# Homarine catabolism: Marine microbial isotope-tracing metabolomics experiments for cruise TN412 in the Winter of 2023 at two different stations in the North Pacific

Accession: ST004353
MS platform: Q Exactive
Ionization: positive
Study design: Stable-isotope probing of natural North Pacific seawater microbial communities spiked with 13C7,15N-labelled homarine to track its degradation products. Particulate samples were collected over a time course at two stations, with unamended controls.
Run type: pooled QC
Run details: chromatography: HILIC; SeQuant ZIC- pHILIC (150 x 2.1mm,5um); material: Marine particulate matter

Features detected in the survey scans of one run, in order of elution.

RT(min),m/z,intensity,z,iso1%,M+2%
11.66,236.073,9.5e4,-,-,-
11.66,320.072,8.0e4,-,-,-
11.66,282.097,5.4e4,-,-,-
11.66,280.139,4.6e4,-,-,-
11.66,317.193,4.2e4,-,-,-
11.66,131.034,4.0e4,-,-,-
11.66,188.092,3.2e4,-,-,-
11.68,148.043,1.5e5,-,-,-
11.68,91.055,1.1e5,-,-,-
11.68,244.079,8.2e4,-,-,-
11.68,198.124,6.5e4,-,-,-
11.70,159.076,8.9e4,-,-,-
11.70,363.140,6.7e4,-,-,-
11.70,60.058,6.4e4,-,-,-
11.70,316.188,5.1e4,-,-,-
11.71,88.076,2.8e5,-,-,-
11.71,294.951,4.2e4,-,-,-
11.71,91.543,4.0e4,-,-,-
11.71,131.082,3.2e4,-,-,-
11.73,129.066,9.3e4,-,-,-
11.73,193.095,4.6e4,-,-,-
11.74,113.109,1.0e5,-,-,-
11.74,180.052,4.2e4,-,-,-
11.74,250.111,3.6e4,-,-,-
11.74,278.922,3.4e4,-,-,-
11.74,130.086,3.2e4,-,-,-
11.76,61.040,2.7e5,-,-,-
11.76,60.058,6.1e4,-,-,-
11.76,258.916,3.4e4,-,-,-
11.76,187.058,3.2e4,-,-,-
11.77,95.050,8.7e4,-,-,-
11.79,62.982,2.0e5,-,-,-
11.79,94.546,7.0e4,-,-,-
11.79,245.150,3.7e4,-,-,-
11.80,120.972,2.9e5,-,-,-
11.80,195.069,4.7e4,-,-,-
11.80,198.950,3.8e4,-,-,-
11.80,110.027,3.5e4,-,-,-
11.82,95.050,1.1e5,-,-,-
11.82,140.047,8.6e4,-,-,-
11.82,216.095,3.7e4,-,-,-
11.82,73.532,3.6e4,-,-,-
11.83,98.985,1.1e5,-,-,-
11.83,112.051,3.0e4,-,-,-
11.85,213.052,1.5e5,-,-,-
11.85,102.055,4.1e4,-,-,-
11.85,353.048,3.4e4,-,-,-
11.87,120.066,2.2e5,1,12,-
11.87,113.109,9.5e4,-,-,-
11.87,70.066,7.0e4,-,-,-
11.87,297.053,5.1e4,-,-,-
11.87,235.034,3.5e4,-,-,-
11.88,139.015,2.6e5,-,-,-
11.88,101.071,1.4e5,-,-,-
11.88,204.123,1.2e5,-,-,-
11.88,187.945,6.8e4,-,-,-
11.88,171.076,6.2e4,-,-,-
11.88,382.130,4.9e4,-,-,-
11.88,284.295,4.6e4,-,-,-
11.88,112.051,4.5e4,-,-,-
11.88,150.086,4.4e4,-,-,-
11.88,85.042,4.3e4,-,-,-
11.88,202.107,4.1e4,-,-,-
11.88,339.264,3.5e4,-,-,-
11.88,324.077,3.2e4,-,-,-
11.88,289.958,3.1e4,-,-,-
11.90,152.093,1.7e5,-,-,-
11.90,136.064,1.1e5,-,-,-
11.90,169.058,1.0e5,-,-,-
11.90,192.069,4.0e4,-,-,-
11.90,151.090,3.5e4,-,-,-
11.90,332.083,3.4e4,-,-,-
11.91,60.058,6.1e4,-,-,-
11.91,85.029,4.5e4,-,-,-
11.91,77.039,4.3e4,-,-,-
11.91,134.064,3.3e4,-,-,-
11.93,153.090,2.1e5,-,-,-
11.93,135.067,1.7e5,-,-,-
11.93,154.087,8.1e4,-,-,-
11.93,313.051,6.1e4,-,-,-
11.93,91.543,4.0e4,-,-,-
11.93,152.087,3.9e4,-,-,-
11.93,151.083,3.4e4,-,-,-
11.93,269.087,3.4e4,-,-,-
11.93,223.063,3.1e4,-,-,-
11.94,131.047,1.8e5,-,-,-
11.94,91.055,1.2e5,-,-,-
11.94,113.110,8.6e4,-,-,-
11.94,89.055,6.6e4,-,-,-
11.94,219.047,6.2e4,-,-,-
11.94,88.058,5.1e4,-,-,-
11.94,210.072,3.1e4,-,-,-
11.96,331.049,4.3e4,-,-,-
11.96,228.934,3.7e4,-,-,-
11.96,316.188,3.2e4,-,-,-
11.99,216.123,7.5e4,-,-,-
12.01,146.092,1.7e5,-,-,-
12.01,94.546,7.7e4,-,-,-
12.01,155.043,5.1e4,-,-,-
12.01,112.051,4.4e4,-,-,-
